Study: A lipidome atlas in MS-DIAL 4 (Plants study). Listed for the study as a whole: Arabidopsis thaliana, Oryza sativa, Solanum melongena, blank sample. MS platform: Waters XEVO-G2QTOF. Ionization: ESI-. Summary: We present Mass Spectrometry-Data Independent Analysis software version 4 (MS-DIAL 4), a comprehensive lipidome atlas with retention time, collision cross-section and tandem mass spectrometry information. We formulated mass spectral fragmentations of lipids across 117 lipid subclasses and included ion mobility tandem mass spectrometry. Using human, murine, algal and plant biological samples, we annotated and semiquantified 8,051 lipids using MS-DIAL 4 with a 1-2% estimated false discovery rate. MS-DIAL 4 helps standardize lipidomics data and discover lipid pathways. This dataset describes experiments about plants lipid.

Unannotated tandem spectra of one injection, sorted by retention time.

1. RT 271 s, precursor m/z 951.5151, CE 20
strong (>30%): 555.1890 951.5131
medium (5-30%): 540.1661 541.1702 554.1826 556.1920 557.1901 626.2029 627.2085 905.5093 906.5106 907.5122
weak (<5%): 497.1815 542.1684 553.1807 628.2126 629.2109

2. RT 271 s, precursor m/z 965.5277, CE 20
strong (>30%): 965.5342
medium (5-30%): 540.1697 554.1838 555.1904 556.1885 626.1986 905.5114
weak (<5%): 497.1822 499.2092 540.3173 541.1761 551.2156 554.1042 557.1923 567.1944 627.2042 628.2020 628.2330 695.8757 878.3694 906.5049 907.5266

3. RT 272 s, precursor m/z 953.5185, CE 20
strong (>30%): 555.1887 556.1921 951.5168 953.5200
medium (5-30%): 540.1678 541.1713 542.1700 554.1801 557.1931 558.1951 626.2045 627.2098 628.2083 629.2134 906.5159 907.5198 908.5153
weak (<5%): 553.1852 905.5120

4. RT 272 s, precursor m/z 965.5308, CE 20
strong (>30%): 965.5336
medium (5-30%): 540.1750 541.1696 554.1863 555.1936 556.1979 627.2068 905.5175 906.5214
weak (<5%): 497.1717 497.2058 497.3623 498.1909 551.2043 552.1969 554.3585 557.2009 570.2032 626.1928 628.2215 819.1426 907.5302

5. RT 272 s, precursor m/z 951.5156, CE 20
strong (>30%): 555.1888 951.5135
medium (5-30%): 540.1680 541.1715 554.1817 556.1926 557.1915 626.2047 627.2109 905.5098 906.5129
weak (<5%): 542.1673 553.1793 628.2115 629.2147 907.5143 908.5236

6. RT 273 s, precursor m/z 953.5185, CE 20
strong (>30%): 555.1910 556.1925 951.5161 953.5197
medium (5-30%): 540.1669 541.1716 542.1682 554.1824 557.1923 626.2055 627.2139 628.2124 905.5160 906.5150 907.5186 908.5197
weak (<5%): 553.1788 558.1915 629.2169

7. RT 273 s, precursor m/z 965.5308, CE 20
strong (>30%): 965.5343
medium (5-30%): 541.1733 554.1836 555.1959 556.1987 557.1835 905.5099
weak (<5%): 482.1653 540.1697 542.1665 547.5134 552.1868 557.2845 568.1882 570.2073 626.2022 627.1907 627.2259 628.2041 906.4827 906.5379 907.5172

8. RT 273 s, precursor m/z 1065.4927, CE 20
strong (>30%): 158.9752 1065.4963
medium (5-30%): 100.9331 158.9549 159.9751 710.1304 711.1450 712.1379 713.1453 905.5283 989.4401 990.4641 1007.4521 1008.4484 1009.4529
weak (<5%): 635.1315 893.5779

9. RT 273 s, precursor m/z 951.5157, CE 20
strong (>30%): 555.1907 951.5129
medium (5-30%): 540.1671 554.1829 556.1924 557.1877 626.2062 627.2083 905.5071 906.5093
weak (<5%): 541.1708 542.1643 551.1961 628.2088 629.2195 907.5156

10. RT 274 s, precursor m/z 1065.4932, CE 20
strong (>30%): 158.9756 711.1453 1065.4917
medium (5-30%): 100.9336 159.9779 680.1395 710.1321 712.1462 713.1398 989.4447 990.4451 1007.4524 1008.4334 1009.4526
weak (<5%): 635.1329 661.1136

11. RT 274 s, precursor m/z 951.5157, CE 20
strong (>30%): 555.1898 951.5141
medium (5-30%): 540.1622 541.1777 554.1823 556.1941 557.1922 626.2023 627.2123 905.5110 906.5119
weak (<5%): 542.1685 550.1779 628.2103 907.5079

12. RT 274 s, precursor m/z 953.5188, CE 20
strong (>30%): 555.1904 556.1914 951.5159 953.5186
medium (5-30%): 540.1644 541.1727 542.1712 554.1838 557.1920 626.2065 627.2061 628.2072 905.5004 906.5048 907.5135
weak (<5%): 558.1932 629.2103 908.5207

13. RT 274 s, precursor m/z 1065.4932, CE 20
strong (>30%): 158.9748 711.1413 1065.4888
medium (5-30%): 100.9323 100.9429 159.9763 554.1763 661.1052 662.1164 679.1140 680.1254 710.1355 712.1419 713.1550 989.4368 990.3998 991.4346 1007.4540 1008.4467 1009.4311
weak (<5%): 156.9767 951.5420

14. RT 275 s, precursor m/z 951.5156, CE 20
strong (>30%): 951.5129
medium (5-30%): 540.1696 554.1847 555.1893 556.1891 626.1998 628.2169 905.5116 906.5170 907.5093
weak (<5%): 497.1826 541.1704 542.1675 550.1923 553.1836 557.1680 557.2018 627.2059 908.5229

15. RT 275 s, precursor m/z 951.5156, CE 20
strong (>30%): 555.1915 951.5159
medium (5-30%): 540.1710 554.1856 556.1942 557.1922 626.2040 627.2084 905.5120 906.5082
weak (<5%): 541.1727 542.1777 628.2139 629.2129 907.5312

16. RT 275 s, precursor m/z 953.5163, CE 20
strong (>30%): 555.1945 556.1920 951.5200 953.5139
medium (5-30%): 554.1729 557.1962 626.2072 627.2157 628.2059 906.5240 907.5197
weak (<5%): 484.1955 540.1561 540.2047 541.1735 542.1604 543.1807 552.2034 556.7687 569.2119 908.5153

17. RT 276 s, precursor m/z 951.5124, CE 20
strong (>30%): 555.1867 951.5192
medium (5-30%): 540.1760 541.1611 554.1848 556.1899 628.2126 905.5001
weak (<5%): 498.1701 542.1613 554.1509 557.2021 626.2091 627.2169 906.4999 906.5667 907.5522 909.5348

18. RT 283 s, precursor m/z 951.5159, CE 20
strong (>30%): 555.1921 951.5115
medium (5-30%): 540.1730 541.1686 554.1865 556.1958 627.2057 628.2161 905.5171
weak (<5%): 542.1787 553.1783 557.1924 626.1797 626.2211 628.1893 906.5141 907.5302

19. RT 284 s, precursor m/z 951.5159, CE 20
strong (>30%): 555.1916 951.5135
medium (5-30%): 540.1685 541.1716 554.1776 556.1865 557.1928 626.2066 627.2095 628.2152 905.5048 906.5283
weak (<5%): 497.1756 542.1602 553.1838 629.2355 906.4883 907.5356

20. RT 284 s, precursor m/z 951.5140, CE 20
strong (>30%): 555.1888 951.5139
medium (5-30%): 540.1659 541.1696 554.1778 556.1926 557.1911 627.2070 905.5154 906.5060 907.5159
weak (<5%): 497.1799 542.1693 569.2006 626.2024 628.2093 629.2168

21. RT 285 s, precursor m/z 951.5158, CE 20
strong (>30%): 555.1894 951.5132
medium (5-30%): 540.1661 541.1703 554.1819 556.1924 557.1879 626.2050 627.2062 628.2109 905.5060 906.5115 907.5119
weak (<5%): 542.1707 569.2024

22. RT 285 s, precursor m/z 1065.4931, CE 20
strong (>30%): 158.9758 711.1364 1065.4966
medium (5-30%): 100.9338 159.9730 553.1824 555.1923 661.0996 710.1295 712.1406 713.1237 975.4301 989.4304 990.4376 1007.4255 1008.4380
weak (<5%): 101.9324

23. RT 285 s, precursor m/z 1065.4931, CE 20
strong (>30%): 158.9754 711.1340 1065.4911
medium (5-30%): 100.9326 156.9821 159.9769 555.1870 662.1197 710.1381 712.1453 713.1492 975.4001 989.4338 990.4327 991.4410 1007.4493 1008.4374 1009.4348
weak (<5%): 554.1717 555.2328 976.4368

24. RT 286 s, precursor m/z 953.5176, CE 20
strong (>30%): 555.1874 556.1937 951.5190 953.5159
medium (5-30%): 540.1648 541.1707 542.1721 554.1784 557.1896 626.2068 627.2111 628.2053 906.5133 907.5102
weak (<5%): 553.1749 558.1901 569.2069 629.2122 630.1909 905.5059 908.5193 909.4957

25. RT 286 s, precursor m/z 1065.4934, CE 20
strong (>30%): 158.9756 711.1406 1065.4849
medium (5-30%): 100.9332 156.9814 159.9738 555.1854 710.1358 712.1505 873.4413 989.4440 990.4467 1007.4567 1008.4457
weak (<5%): 495.1728 627.2078 675.0926 677.1210 1009.4412

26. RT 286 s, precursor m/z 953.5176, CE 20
strong (>30%): 555.1895 556.1920 951.5112 953.5139
medium (5-30%): 540.1644 541.1672 542.1639 554.1733 557.1909 558.1942 626.2032 627.2020 628.2082 629.2050 906.5062 907.5112 908.5236
weak (<5%): 905.5150

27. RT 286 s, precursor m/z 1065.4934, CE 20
strong (>30%): 158.9747 1065.4955
medium (5-30%): 100.9320 159.9793 495.1798 555.1925 661.0958 710.1141 710.1568 711.1287 712.1471 713.1316 976.4116 989.4337 990.4263 991.4451 1007.4362 1008.4455 1009.4511
weak (<5%): 159.1098 555.1647

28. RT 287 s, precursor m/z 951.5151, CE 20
strong (>30%): 555.1880 951.5137
medium (5-30%): 540.1685 541.1686 554.1797 556.1912 557.1973 626.2015 627.2040 905.5111 906.5164 907.5120
weak (<5%): 542.1639 551.1890 553.1774 569.2074 628.2219 629.2245

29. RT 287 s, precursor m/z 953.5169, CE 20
strong (>30%): 555.1890 556.1909 951.5143 953.5153
medium (5-30%): 540.1673 541.1677 542.1687 554.1769 557.1916 558.1957 627.2073 628.2150 906.5216 907.5137 908.5123
weak (<5%): 626.1970 629.2043 629.2376 905.5149 909.5301

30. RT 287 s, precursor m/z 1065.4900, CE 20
strong (>30%): 158.9764 1065.4933
medium (5-30%): 100.9313 159.9739 555.1832 710.1366 711.1378 712.1375 713.1249 975.4166 989.4419 990.4363 1007.4387
weak (<5%): 976.4165

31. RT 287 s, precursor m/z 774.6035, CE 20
strong (>30%): 774.5994
medium (5-30%): 110.9853
weak (<5%): 111.9889

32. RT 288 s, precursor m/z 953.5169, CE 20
strong (>30%): 555.1898 951.5139 953.5160
medium (5-30%): 540.1714 541.1684 554.1868 556.1923 557.1902 627.2119 628.2147 906.5056 907.5092
weak (<5%): 497.1815 542.1719 558.1927 569.2242 626.2062 627.4261 629.2142 905.5056 908.5112

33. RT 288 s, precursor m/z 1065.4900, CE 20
strong (>30%): 158.9751 1065.4843
medium (5-30%): 100.9348 159.9785 495.1735 555.1919 661.1083 710.1274 711.1300 711.1674 712.1506 712.2902 713.1451 989.4394 990.4306 991.4302 1007.4537 1008.4402 1009.4564

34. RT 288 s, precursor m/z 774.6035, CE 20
strong (>30%): 110.9852 774.6011

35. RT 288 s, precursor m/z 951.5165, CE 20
strong (>30%): 555.1896 951.5132
medium (5-30%): 540.1699 541.1775 554.1823 556.1914 557.1914 626.1970 627.2082 905.5164 906.5140
weak (<5%): 542.1749 550.1807 553.1772 628.2033 907.5190

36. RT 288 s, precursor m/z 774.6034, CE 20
strong (>30%): 110.9845 774.6038
weak (<5%): 112.9888 227.2140

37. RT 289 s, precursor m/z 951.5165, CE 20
strong (>30%): 555.1877 951.5115
medium (5-30%): 540.1674 541.1739 554.1803 556.1935 626.2077 627.2081 905.5190
weak (<5%): 542.1696 557.1846 569.1995 628.2118 906.5213 907.5215 908.4916

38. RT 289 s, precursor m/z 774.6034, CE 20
strong (>30%): 110.9869 774.6078
weak (<5%): 281.2475 760.6964

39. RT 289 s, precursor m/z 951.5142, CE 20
strong (>30%): 555.1881 951.5140
medium (5-30%): 540.1602 554.1857 556.1922 626.2006 627.2132 628.2103 905.5132 906.5143 907.5239
weak (<5%): 541.1731 542.1723 557.1918 569.2128 671.9283 908.5381 917.1851

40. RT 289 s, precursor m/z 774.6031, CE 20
strong (>30%): 110.9843 774.6009
weak (<5%): 390.2556 539.0300 572.6669

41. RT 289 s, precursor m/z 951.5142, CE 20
strong (>30%): 555.1916 951.5140
medium (5-30%): 540.1581 541.1710 554.1783 556.1921 626.2119 627.2092 905.5113 906.4971
weak (<5%): 540.1876 553.1905 557.1862 558.2063 569.2036 628.2098 907.5130 908.5201

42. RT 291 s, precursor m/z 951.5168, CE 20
strong (>30%): 555.1903 951.5098
medium (5-30%): 540.1659 541.1688 554.1778 556.1946 557.1805 627.1993 905.5078 906.5090
weak (<5%): 498.1710 551.1926 569.2123 571.2221 626.1843 626.2252 629.2107 785.5663 907.5177

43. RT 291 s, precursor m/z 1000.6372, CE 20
strong (>30%): 158.9756
medium (5-30%): 100.9338 159.9742 1000.6282
weak (<5%): 925.5273

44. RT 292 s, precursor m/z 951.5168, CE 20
strong (>30%): 555.1854 951.5101
medium (5-30%): 498.1760 540.1754 554.1814 556.1961 628.1992 905.4919
weak (<5%): 497.1931 541.1672 552.2145 557.1826 557.2334 567.2055 569.2070 626.1743 626.2091 627.2075 627.3274 906.4893 906.5247 907.5157

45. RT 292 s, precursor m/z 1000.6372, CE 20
strong (>30%): 158.9747
medium (5-30%): 100.9320 159.9772 925.5067
weak (<5%): 1000.6522

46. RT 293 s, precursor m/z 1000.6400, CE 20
strong (>30%): 158.9754
medium (5-30%): 100.9326 159.9769 925.5350
weak (<5%): 156.9814

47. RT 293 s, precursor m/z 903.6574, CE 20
strong (>30%): 903.6520
medium (5-30%): 119.0358 840.6729 841.6559
weak (<5%): 294.6846 399.3600 410.3694 411.3698 415.2289 437.3885 448.1802 523.8697 582.2048 655.7571 710.3076 733.6664 801.5948 814.6685 815.6162 837.4454 842.6714 846.6902

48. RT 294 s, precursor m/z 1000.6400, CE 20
strong (>30%): 158.9753
medium (5-30%): 100.9333 159.9732 925.5166 1000.6489

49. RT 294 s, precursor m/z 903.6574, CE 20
strong (>30%): 903.6473
weak (<5%): 410.3698 410.3901 437.3830 791.1154 816.6445 840.6615 841.6488 869.5364 888.0078

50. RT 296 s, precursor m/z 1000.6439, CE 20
strong (>30%): 158.9763
medium (5-30%): 100.9364 156.9840 159.9780 925.5317 926.5361
weak (<5%): 906.5620

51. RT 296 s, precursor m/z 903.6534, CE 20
strong (>30%): 903.6474
medium (5-30%): 116.9280 272.8419 436.3652 514.9650 577.1724 885.5129
weak (<5%): 451.8536 522.1492 524.0554 563.4893 620.6963 638.4209 679.6169 758.5930 809.1440 846.6736 856.5249

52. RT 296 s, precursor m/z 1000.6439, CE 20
strong (>30%): 158.9764
medium (5-30%): 100.9335 159.0726 159.9746 645.2151 907.5173 926.5364
weak (<5%): 381.3589 565.5162 924.5207 925.5173

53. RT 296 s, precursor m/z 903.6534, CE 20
strong (>30%): 903.6562
medium (5-30%): 119.9544 825.4995 840.6707 865.5033
weak (<5%): 239.2482 436.3788 437.3626 653.5990 705.4457 814.8536 887.4994

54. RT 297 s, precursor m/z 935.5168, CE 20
strong (>30%): 935.5198
medium (5-30%): 526.1826 527.1968 540.2041 541.2086 542.2070 543.2045 889.5135
weak (<5%): 537.1954 538.2065 551.2417 580.1975 612.2344 613.2172 614.2030 725.3336 889.5888 890.5121 890.5660 891.5333 898.5753 919.8145

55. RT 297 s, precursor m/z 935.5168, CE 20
strong (>30%): 935.5215
medium (5-30%): 526.1871 541.2095 542.2121 612.2396
weak (<5%): 527.1854 537.2068 540.2900 541.3361 542.2612 542.3835 543.2087 543.6664 563.2068 613.2310 614.2505 615.2511 889.4621 889.5287 890.4803 890.5330 891.5316

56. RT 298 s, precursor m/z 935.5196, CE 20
strong (>30%): 935.5280
medium (5-30%): 526.1879 541.2101 542.2162
weak (<5%): 509.1953 510.1854 527.1586 527.2079 528.1932 536.1777 539.1985 540.2010 543.2277 612.2055 613.2365 615.2371 832.5482 877.6386 889.5062 890.5184 891.5091 892.4992

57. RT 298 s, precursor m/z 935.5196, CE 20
strong (>30%): 935.5190
medium (5-30%): 526.1847 527.1829 540.1885 541.2161 542.2144 543.2145 889.5141
weak (<5%): 509.1720 512.3641 528.2017 539.2001 563.1855 566.3708 570.2449 612.2167 613.2159 890.5206 891.5352 913.8405

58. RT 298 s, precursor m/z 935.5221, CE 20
strong (>30%): 935.5230
medium (5-30%): 526.1861 541.2158 542.2158
weak (<5%): 484.1976 527.2051 528.1955 538.2036 540.1951 540.2471 541.3458 541.4379 543.2102 613.2256 614.2242 615.2415 886.0124 889.4993 889.5472 890.4978 891.5368

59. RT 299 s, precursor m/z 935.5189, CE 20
strong (>30%): 935.5211
medium (5-30%): 541.2140 542.2255
weak (<5%): 484.2253 510.1920 526.1790 527.1897 536.2047 539.2056 540.1937 543.2084 563.1807 580.1810 612.2361 613.2320 614.2000 614.2355 615.2251 889.5278 890.5162 891.5180 919.4316

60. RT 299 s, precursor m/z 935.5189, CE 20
strong (>30%): 935.5229
medium (5-30%): 540.2045 541.2083 542.2175
weak (<5%): 526.1868 527.1937 539.2001 543.2137 612.2007 612.2402 613.2227 614.2348 889.5118 890.5176 891.5381

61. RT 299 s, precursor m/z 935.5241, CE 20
strong (>30%): 541.1947 935.5183
medium (5-30%): 526.1907 527.1914 542.2042 889.5062
weak (<5%): 477.2552 528.2106 537.2220 538.2053 540.2096 543.2116 612.2371 613.2175 849.5220 890.5274 891.5219 928.9131

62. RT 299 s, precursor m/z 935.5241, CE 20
strong (>30%): 935.5217
medium (5-30%): 526.1863 541.2163 542.2272 543.2106 889.5406
weak (<5%): 485.2206 528.1942 539.1918 540.1973 543.3464 564.2075 582.2145 595.2164 612.2311 613.2238 614.2092 614.2562 839.4664 890.5194 896.5581 900.4308

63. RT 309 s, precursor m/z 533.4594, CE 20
strong (>30%): 533.4628
medium (5-30%): 125.0251
weak (<5%): 126.0282 364.1819 447.4562
